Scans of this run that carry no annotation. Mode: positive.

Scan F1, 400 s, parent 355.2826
355.2794,100% / 331.3033,30% / 309.9119,18% / 313.2941,12% / 93.0407,11% / 175.1346,11% / 207.0863,11% / 162.1084,10% / 83.0849,10% / 80.9471,9% / 131.0895,9% / 107.9523,8% / 349.3120,8% / 353.1840,7%

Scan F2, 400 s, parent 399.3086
399.3030,100% / 244.0562,7% / 379.1357,7% / 279.2283,6% / 379.3160,5% / 397.3763,5% / 133.9684,5% / 166.9559,4% / 180.8752,4% / 200.8692,4% / 247.9361,4%

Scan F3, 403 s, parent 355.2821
355.2808,100% / 331.2975,16% / 77.0042,7% / 117.0741,6% / 332.3209,5% / 100.0613,4% / 313.2711,4% / 166.0193,4% / 314.3143,3% / 353.2906,3% / 98.1052,3% / 198.9589,3% / 278.2271,3% / 333.3034,3%

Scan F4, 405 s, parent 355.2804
355.2825,100% / 331.3021,16% / 313.2886,4% / 353.2867,4% / 95.0835,3% / 310.9046,3% / 77.0066,2% / 192.9133,2% / 163.1089,2% / 85.0493,2% / 121.0640,2% / 333.2925,2% / 117.0721,2% / 345.2635,2%

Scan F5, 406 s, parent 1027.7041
1027.7079,100% / 479.0052,10% / 140.0663,9% / 284.8088,9% / 897.0489,9% / 1024.7355,8% / 349.2107,7% / 409.3022,7% / 905.9136,6% / 1006.7618,6% / 622.0234,5% / 676.8375,5% / 602.0231,5%

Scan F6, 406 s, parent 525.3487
525.3505,100% / 471.0610,16% / 89.0581,12% / 81.0324,11% / 186.1213,10% / 509.4020,9% / 519.3134,8% / 127.1507,7% / 83.0872,7% / 273.1630,6% / 117.0878,6% / 175.1283,6% / 464.2421,6% / 371.2432,5%

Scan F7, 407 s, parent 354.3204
331.3011,100% / 313.2940,44% / 332.3067,40% / 201.1599,22% / 295.2719,21% / 140.0961,20% / 173.1399,20% / 77.0082,19% / 207.0059,19% / 99.0590,18% / 165.0926,18% / 253.2781,17% / 149.0981,17% / 85.0613,16%

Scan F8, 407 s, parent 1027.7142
1027.7122,100% / 163.0575,11% / 567.6062,11% / 553.6594,11% / 495.9980,10% / 147.0280,10% / 279.8748,10% / 709.0000,9% / 117.0828,8% / 661.0120,8% / 508.9795,7% / 241.1061,6% / 832.6729,6% / 1023.5357,6%

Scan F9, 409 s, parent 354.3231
331.3045,100% / 131.0923,43% / 354.3229,37% / 313.2924,36% / 316.1021,23% / 179.0336,20% / 291.8863,20% / 331.8238,20% / 309.1504,17% / 77.0060,16% / 113.0794,16% / 193.1935,16% / 308.9178,16% / 312.9342,15%

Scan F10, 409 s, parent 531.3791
531.3838,100% / 384.9536,9% / 344.7411,9% / 161.0956,8% / 526.3944,8% / 217.0505,7% / 329.9743,7% / 117.0872,6% / 123.0427,6% / 149.1186,6% / 486.3061,6% / 513.9297,5% / 230.8948,5% / 367.9832,5%

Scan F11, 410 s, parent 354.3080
331.2999,100% / 95.0154,29% / 332.3066,22% / 354.3132,20% / 147.0778,18% / 349.3072,16% / 103.0524,16% / 97.0288,15% / 333.3067,14% / 97.0976,13% / 111.0626,13% / 181.0851,12% / 117.0731,11% / 332.1957,11%

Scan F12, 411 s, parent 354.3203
331.3042,100% / 354.3153,79% / 339.1967,66% / 349.3202,46% / 152.1031,40% / 90.0586,31% / 238.2463,29% / 350.3218,29% / 95.0193,26% / 90.0439,25% / 184.0730,25% / 83.0849,23% / 332.2970,23% / 111.9658,21%

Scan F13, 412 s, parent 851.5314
851.5409,100% / 87.0444,9% / 805.5328,8% / 848.5854,8% / 186.0624,7% / 241.0992,6% / 88.0465,6% / 125.0348,5% / 404.7448,5% / 693.9772,5% / 847.5779,5% / 83.0258,5% / 548.6232,5% / 849.3391,4%

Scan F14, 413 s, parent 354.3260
331.2964,100% / 313.2892,74% / 83.0903,38% / 75.0271,37% / 113.8506,33% / 175.1320,33% / 148.0873,29% / 163.1116,27% / 325.7422,26% / 230.1441,25% / 282.2697,25% / 212.2132,23% / 292.2776,23% / 310.8763,23%

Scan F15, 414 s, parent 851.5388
851.5391,100% / 847.5859,13% / 203.1270,8% / 531.4016,7% / 689.7343,6% / 848.5860,6% / 263.1564,6% / 87.0455,5% / 503.1188,5% / 344.7632,5% / 574.6758,5% / 528.6274,4% / 689.4490,4% / 805.5377,4%

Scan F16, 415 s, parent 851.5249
851.5330,100% / 805.5197,26% / 211.1090,17% / 847.5763,17% / 670.9856,15% / 800.5731,11% / 299.2283,10% / 765.2484,10% / 438.0694,9% / 840.0322,9% / 807.5475,9% / 213.0381,8% / 849.5266,8% / 561.3099,8%

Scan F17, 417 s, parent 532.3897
175.1342,100% / 117.0906,58% / 146.1129,15% / 530.3531,13% / 349.2575,12% / 233.1749,11% / 262.1952,10% / 493.3593,9% / 530.2515,9% / 177.1084,8% / 198.9067,8% / 234.1734,7% / 529.3452,7% / 529.3842,7%

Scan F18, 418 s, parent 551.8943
186.1261,100% / 505.3386,61% / 175.1306,54% / 374.2456,51% / 390.2619,42% / 551.8912,38% / 367.1933,35% / 213.0904,32% / 385.9641,32% / 407.2972,31% / 190.9247,30% / 120.0900,27% / 510.4224,27% / 471.7390,25%

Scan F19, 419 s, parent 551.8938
216.1596,100% / 215.0908,96% / 115.0794,72% / 295.1554,70% / 177.0502,58% / 244.1631,58% / 390.1916,54% / 190.9044,50% / 117.0892,48% / 461.7697,48% / 176.1343,46% / 221.0410,46% / 273.2075,44% / 360.7469,44%

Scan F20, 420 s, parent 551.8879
367.7170,100% / 490.0535,94% / 272.9763,80% / 372.0139,76% / 117.0930,64% / 440.2889,60% / 543.3785,60% / 171.0160,58% / 360.2243,54% / 186.1204,52% / 233.1750,52% / 170.0900,50% / 543.8574,44% / 398.8382,36%

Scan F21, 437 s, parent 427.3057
427.3015,100% / 166.0885,9% / 382.3328,9% / 187.0571,6% / 147.0565,6% / 409.3670,5% / 400.3606,5% / 183.1663,4% / 313.7612,4%

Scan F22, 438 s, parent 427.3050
427.3075,100% / 172.0074,6% / 76.8854,6% / 239.1421,6% / 233.0931,5% / 291.2130,5% / 309.0888,4% / 385.7389,4% / 386.7465,3%

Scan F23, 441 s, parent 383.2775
383.2751,100% / 381.3251,13% / 282.2896,11% / 127.1521,10% / 245.9558,9% / 273.2560,8% / 122.1076,7% / 145.1380,7% / 145.0438,7% / 82.9449,7% / 381.3009,7% / 381.0021,6% / 249.2270,5%

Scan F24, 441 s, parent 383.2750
383.2741,100% / 76.0382,10% / 322.3044,9% / 97.0674,9% / 137.0582,9% / 381.2785,9% / 364.3201,8% / 310.0148,7% / 347.3067,6%

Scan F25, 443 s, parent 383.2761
383.2790,100% / 319.1836,13% / 381.3188,12% / 219.1975,8% / 239.0878,8% / 283.0681,8% / 264.2690,7% / 203.1237,6% / 267.3153,5%

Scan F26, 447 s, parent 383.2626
338.3358,100% / 284.8099,78% / 328.1975,64% / 336.1005,61% / 381.3286,61% / 353.8414,58% / 136.0603,56% / 353.2027,56% / 173.1343,50% / 251.0012,50%

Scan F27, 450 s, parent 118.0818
118.0858,100% / 117.0619,10% / 117.9591,7%

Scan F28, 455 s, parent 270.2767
270.2785,100% / 270.3194,15% / 269.2527,11% / 269.2868,8%

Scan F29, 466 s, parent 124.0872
124.0873,100% / 77.0006,9%

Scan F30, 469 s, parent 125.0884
83.0569,100%

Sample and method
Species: Homo sapiens
Mass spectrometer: maXis impact HD
Sample: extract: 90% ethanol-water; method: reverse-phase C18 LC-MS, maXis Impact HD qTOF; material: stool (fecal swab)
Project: American Gut Phase 1 - Metabolomics
Accession: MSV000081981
